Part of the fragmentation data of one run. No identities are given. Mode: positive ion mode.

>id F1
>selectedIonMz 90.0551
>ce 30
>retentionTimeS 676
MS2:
72.0809 <100>

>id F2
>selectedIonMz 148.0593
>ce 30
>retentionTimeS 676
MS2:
55.0545 <69>
63.0066 <67>
65.9156 <38>
84.0444 <69>
98.0601 <74>
103.0382 <62>
148.0593 <100>

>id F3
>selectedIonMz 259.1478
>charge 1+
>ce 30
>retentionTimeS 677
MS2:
86.9000 <62>
102.9207 <56>
105.1106 <68>
146.0601 <100>
154.9690 <96>
155.0027 <65>

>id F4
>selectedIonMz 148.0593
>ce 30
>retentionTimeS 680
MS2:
55.0548 <46>
63.0069 <100>
82.0652 <88>
83.0522 <47>
84.0446 <80>
148.0599 <76>

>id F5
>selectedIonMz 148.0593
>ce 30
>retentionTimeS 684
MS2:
84.0445 <87>
86.8734 <53>
148.0599 <100>

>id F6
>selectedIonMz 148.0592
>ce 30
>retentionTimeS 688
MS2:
55.0547 <57>
62.9273 <44>
63.0069 <71>
82.0653 <92>
84.0447 <65>
89.0226 <39>
90.0122 <42>
102.0544 <46>
102.0989 <46>
107.9198 <43>
148.0600 <100>

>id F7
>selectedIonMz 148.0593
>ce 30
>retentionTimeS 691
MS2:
55.0546 <78>
63.0066 <84>
82.0649 <81>
148.0595 <100>

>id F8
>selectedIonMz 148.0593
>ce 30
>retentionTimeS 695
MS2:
62.9486 <58>
63.0066 <90>
84.0440 <69>
89.0222 <64>
148.0594 <100>

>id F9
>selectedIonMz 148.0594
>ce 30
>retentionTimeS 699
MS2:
53.0222 <45>
55.0545 <72>
63.0066 <50>
78.9512 <52>
82.0652 <65>
84.0444 <100>
103.0373 <55>
148.0605 <85>

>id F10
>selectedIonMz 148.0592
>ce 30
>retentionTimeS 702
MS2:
51.0614 <22>
55.0547 <33>
63.0066 <30>
74.8909 <25>
82.0646 <24>
84.0443 <50>
148.0591 <100>

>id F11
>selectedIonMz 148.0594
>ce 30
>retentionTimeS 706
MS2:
55.0546 <84>
63.0068 <100>
65.9989 <54>
100.0412 <55>
103.0378 <89>
145.0272 <67>
148.0596 <90>

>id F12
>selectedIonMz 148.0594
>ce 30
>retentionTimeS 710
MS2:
55.0545 <92>
72.9647 <49>
82.0652 <62>
84.0446 <62>
98.0603 <78>
102.0544 <51>
103.0375 <56>
148.0592 <100>

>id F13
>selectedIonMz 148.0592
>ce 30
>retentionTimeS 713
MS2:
70.0260 <50>
79.9864 <44>
82.0651 <60>
84.0444 <60>
129.1064 <46>
148.0599 <100>

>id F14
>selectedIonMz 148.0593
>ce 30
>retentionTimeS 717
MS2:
55.0546 <67>
82.0649 <56>
84.0444 <100>
98.0596 <53>
109.8799 <43>
148.0595 <73>

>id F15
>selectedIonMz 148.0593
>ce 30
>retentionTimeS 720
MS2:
55.0548 <60>
63.0067 <65>
84.0447 <63>
148.0591 <100>

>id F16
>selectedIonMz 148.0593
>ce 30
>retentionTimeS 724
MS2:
63.0064 <79>
82.0654 <100>
84.0445 <94>
103.0377 <90>
148.0604 <85>

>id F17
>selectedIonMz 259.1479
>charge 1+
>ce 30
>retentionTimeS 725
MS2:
81.8442 <16>
93.2378 <13>
122.9935 <12>
135.3381 <13>
146.0599 <15>
154.9691 <100>
218.3371 <23>
218.3577 <27>

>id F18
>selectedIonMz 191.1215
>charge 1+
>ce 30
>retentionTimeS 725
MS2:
52.0154 <47>
64.9961 <42>
67.0542 <52>
105.9635 <100>
111.8527 <39>
146.0625 <69>

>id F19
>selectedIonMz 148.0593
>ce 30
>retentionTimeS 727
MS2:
63.0066 <100>
82.0646 <61>
84.0442 <92>
148.0590 <91>

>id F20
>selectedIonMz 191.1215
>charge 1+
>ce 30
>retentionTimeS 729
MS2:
71.0356 <55>
73.0416 <58>
124.0389 <100>
146.0631 <96>
149.9233 <57>
187.8834 <65>

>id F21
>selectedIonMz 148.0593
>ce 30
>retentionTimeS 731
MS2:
55.0546 <74>
84.0445 <100>
98.0600 <63>
98.0787 <68>

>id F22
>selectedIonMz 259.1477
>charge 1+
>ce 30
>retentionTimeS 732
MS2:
99.9599 <11>
135.6068 <11>
154.9694 <100>
162.1916 <12>
216.7131 <50>

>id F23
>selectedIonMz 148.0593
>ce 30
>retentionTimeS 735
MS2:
55.0544 <60>
63.0069 <100>
84.0445 <89>
89.0221 <74>
130.0500 <77>
131.0330 <93>
148.0596 <94>

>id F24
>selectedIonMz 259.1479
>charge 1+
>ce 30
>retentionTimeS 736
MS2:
71.7180 <11>
74.7794 <11>
89.2613 <9>
115.5217 <11>
116.4869 <13>
121.6456 <10>
146.0605 <15>
154.9690 <100>
208.6030 <11>
216.7139 <30>
235.7425 <10>

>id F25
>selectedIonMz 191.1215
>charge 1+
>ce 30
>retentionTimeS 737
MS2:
82.0647 <25>
105.9629 <28>
124.0394 <55>
146.0633 <100>

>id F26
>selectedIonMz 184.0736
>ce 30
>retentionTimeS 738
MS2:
184.0450 <2>
184.0737 <100>
184.1331 <2>
184.1699 <2>
198.1424 <2>
270.6327 <2>

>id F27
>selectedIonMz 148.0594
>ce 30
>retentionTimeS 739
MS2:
55.2082 <41>
55.6558 <37>
58.6046 <41>
59.3741 <38>
63.0068 <49>
84.0449 <100>
148.0600 <82>

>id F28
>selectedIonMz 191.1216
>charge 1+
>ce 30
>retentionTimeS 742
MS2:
105.9630 <66>
124.0392 <78>
146.0625 <100>

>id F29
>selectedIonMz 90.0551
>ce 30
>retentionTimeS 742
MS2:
72.0809 <100>

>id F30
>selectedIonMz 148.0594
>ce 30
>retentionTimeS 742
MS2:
55.0545 <53>
67.0012 <51>
73.9422 <48>
84.0440 <100>
98.0598 <50>
110.0062 <46>
148.0585 <66>

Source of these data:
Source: Arabidopsis thaliana
Acquired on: Thermo Q Exactive HF hybrid Orbitrap
Material: plant tissue
Method: HILIC amide, positive mode
Project: Arabidopsis Nit1 knockout metabolomics
